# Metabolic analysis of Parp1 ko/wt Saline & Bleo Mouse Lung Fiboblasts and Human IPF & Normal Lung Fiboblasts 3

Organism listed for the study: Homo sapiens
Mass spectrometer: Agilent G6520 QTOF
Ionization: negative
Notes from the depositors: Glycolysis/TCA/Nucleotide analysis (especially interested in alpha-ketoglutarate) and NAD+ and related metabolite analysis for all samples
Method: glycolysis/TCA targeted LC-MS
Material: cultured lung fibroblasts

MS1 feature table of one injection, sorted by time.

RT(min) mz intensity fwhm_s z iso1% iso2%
34.28 280.980 4.8e2 12 - - -
34.30 725.500 5.6e2 12 2 66 -
34.30 276.048 5.1e2 15 - - -
34.30 1006.993 4.3e2 5 - - -
34.32 286.103 5.5e2 26 - - -
34.32 150.933 4.9e2 9 - - -
34.35 174.990 7.5e2 10 - - -
34.35 209.934 4.8e2 7 - - -
34.37 999.013 5.0e2 11 - - -
34.38 693.974 9.5e2 16 - - -
34.38 299.000 8.7e2 9 - - -
34.38 305.021 8.5e2 17 - - -
34.38 274.049 8.3e2 10 - - -
34.38 1010.029 4.9e2 13 - - -
34.38 242.176 4.7e2 11 - - -
34.40 269.242 8.0e2 15 - - -
34.40 265.147 6.2e2 44 - - -
34.40 174.056 5.9e2 13 - - -
34.40 171.101 5.7e2 6 - - -
34.42 347.007 6.8e2 21 - - -
34.42 92.927 6.3e2 39 - - -
34.42 249.973 5.6e2 14 - - -
34.43 177.038 9.4e2 43 - - -
34.43 121.034 8.1e2 8 - - -
34.43 250.039 7.2e2 18 - - -
34.43 345.087 7.0e2 57 - - -
34.43 195.026 4.6e2 7 - - -
34.45 693.965 7.6e2 37 - - -
34.45 142.020 4.8e2 12 - - -
34.47 234.922 4.9e2 5 - - -
34.47 209.938 4.8e2 11 - - -
34.47 112.986 4.4e2 9 - - -
34.48 725.512 5.6e2 12 1 60 -
34.48 316.062 5.3e2 18 - - -
34.50 249.976 6.0e2 17 - - -
34.50 192.958 4.5e2 10 - - -
34.52 288.907 6.2e2 11 - - -
34.52 390.814 4.9e2 8 - - -
34.52 994.037 4.6e2 13 - - -
34.52 279.235 4.4e2 17 - - -
